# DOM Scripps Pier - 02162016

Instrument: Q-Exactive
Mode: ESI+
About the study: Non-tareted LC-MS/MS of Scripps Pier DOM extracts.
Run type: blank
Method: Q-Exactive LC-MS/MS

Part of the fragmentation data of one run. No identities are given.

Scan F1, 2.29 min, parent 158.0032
top [above 70% of base peak]: 125.0028. high [30-70%]: 106.9922, 97.0079. mid [10-30%]: 78.9974.

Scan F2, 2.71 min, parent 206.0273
top [above 70% of base peak]: 151.9928, 147.0807. high [30-70%]: 206.0274, 153.0006. mid [10-30%]: 119.0856. low [below 10%]: 141.9786.

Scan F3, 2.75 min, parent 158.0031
top [above 70% of base peak]: 125.0027. high [30-70%]: 106.9921, 97.0078. mid [10-30%]: 78.9973.

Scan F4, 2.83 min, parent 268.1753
top [above 70% of base peak]: 206.0273. mid [10-30%]: 223.0538. low [below 10%]: 223.1183, 209.0815, 153.0008, 152.0172, 151.9930, 149.0596, 117.0546.

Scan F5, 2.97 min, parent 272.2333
top [above 70% of base peak]: 227.1758. high [30-70%]: 100.1123. mid [10-30%]: 209.1654.

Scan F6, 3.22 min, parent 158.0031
top [above 70% of base peak]: 125.0027. high [30-70%]: 106.9921, 97.0078. mid [10-30%]: 78.9973.

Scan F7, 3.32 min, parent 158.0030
top [above 70% of base peak]: 125.0027. high [30-70%]: 106.9921, 97.0078. mid [10-30%]: 78.9973.

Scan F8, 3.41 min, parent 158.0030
top [above 70% of base peak]: 125.0027. high [30-70%]: 106.9921, 97.0078. mid [10-30%]: 78.9973.

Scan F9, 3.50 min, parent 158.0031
top [above 70% of base peak]: 125.0027. high [30-70%]: 106.9921, 97.0078. mid [10-30%]: 78.9973.

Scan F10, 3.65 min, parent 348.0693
top [above 70% of base peak]: 279.0209. high [30-70%]: 261.0104. mid [10-30%]: 302.0366, 284.0256. low [below 10%]: 297.0312.

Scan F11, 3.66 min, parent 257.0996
top [above 70% of base peak]: 257.0996. mid [10-30%]: 140.0683. low [below 10%]: 217.9599, 179.0707, 151.9474, 100.0754.

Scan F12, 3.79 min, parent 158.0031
top [above 70% of base peak]: 125.0027. high [30-70%]: 106.9921, 97.0078. mid [10-30%]: 78.9974.

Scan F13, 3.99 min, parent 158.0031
top [above 70% of base peak]: 125.0027. high [30-70%]: 106.9921, 97.0078. mid [10-30%]: 78.9973.

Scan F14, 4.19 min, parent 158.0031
top [above 70% of base peak]: 125.0027. high [30-70%]: 106.9921, 97.0078. mid [10-30%]: 78.9974.

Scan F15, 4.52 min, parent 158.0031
top [above 70% of base peak]: 125.0027. high [30-70%]: 106.9921, 97.0078. mid [10-30%]: 78.9973.

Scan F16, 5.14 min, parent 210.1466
top [above 70% of base peak]: 210.1460, 192.1020. high [30-70%]: 178.0870. mid [10-30%]: 186.9660, 151.0391, 150.0917. low [below 10%]: 168.0777, 127.9820, 86.9558, 84.9600.

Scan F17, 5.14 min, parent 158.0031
top [above 70% of base peak]: 125.0027. high [30-70%]: 106.9921, 97.0078. mid [10-30%]: 78.9974. low [below 10%]: 102.0913.

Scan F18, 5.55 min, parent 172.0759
top [above 70% of base peak]: 172.0759, 148.9773. high [30-70%]: 130.9666. mid [10-30%]: 125.9611, 107.9505, 89.9402. low [below 10%]: 154.0652, 109.1014.

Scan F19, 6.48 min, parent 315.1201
top [above 70% of base peak]: 149.0602. mid [10-30%]: 315.1194, 187.1115. low [below 10%]: 195.0850, 105.0338.

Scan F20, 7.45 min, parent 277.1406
top [above 70% of base peak]: 277.1411. mid [10-30%]: 235.1700, 157.0505. low [below 10%]: 236.1622, 144.8361.

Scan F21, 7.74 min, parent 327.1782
top [above 70% of base peak]: 327.1780. mid [10-30%]: 98.9845. low [below 10%]: 244.2938, 92.1027.

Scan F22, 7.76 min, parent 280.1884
top [above 70% of base peak]: 280.1882. mid [10-30%]: 150.0270, 149.0235. low [below 10%]: 239.0890, 115.9612.

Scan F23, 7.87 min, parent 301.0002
top [above 70% of base peak]: 300.9999. low [below 10%]: 283.2096, 165.0561, 163.8935, 118.8383.

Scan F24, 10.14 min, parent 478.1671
top [above 70% of base peak]: 414.1248. high [30-70%]: 432.1353, 409.1195, 218.0605. mid [10-30%]: 437.1404, 396.1128, 391.1079, 297.0087, 285.0090, 217.0528, 205.0524, 204.0452. low [below 10%]: 371.0816, 353.0717, 325.0400, 311.0244, 274.1222, 273.1141, 245.0836, 232.0770, 226.1804, 191.0364, 181.0161, 167.0367, 140.0007, 131.0000.

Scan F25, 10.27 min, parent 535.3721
top [above 70% of base peak]: 535.3771, 503.3828. low [below 10%]: 458.6737, 228.8553, 122.9440.

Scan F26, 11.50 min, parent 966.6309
top [above 70% of base peak]: 259.1692. high [30-70%]: 219.1021. mid [10-30%]: 203.1061, 163.0394. low [below 10%]: 219.1750.

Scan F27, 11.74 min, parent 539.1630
top [above 70% of base peak]: 302.0598, 301.0597, 300.0622. high [30-70%]: 299.0618, 167.0558. mid [10-30%]: 418.0357, 362.0286, 361.0280, 347.9756, 346.9761, 283.2817, 282.2756, 169.0528, 168.0563, 149.0452, 91.0576. low [below 10%]: 506.1064, 360.0304, 345.9792, 300.3074, 283.0485, 282.0523, 281.0515, 241.0926, 240.0967, 239.0960, 151.0422, 150.0461.

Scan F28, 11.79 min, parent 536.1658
top [above 70% of base peak]: 299.0616. mid [10-30%]: 415.0374, 344.9773, 281.0510, 167.0558, 149.0452, 91.0576. low [below 10%]: 503.1075, 359.0294, 283.0304, 239.0954, 225.0431, 223.0642.
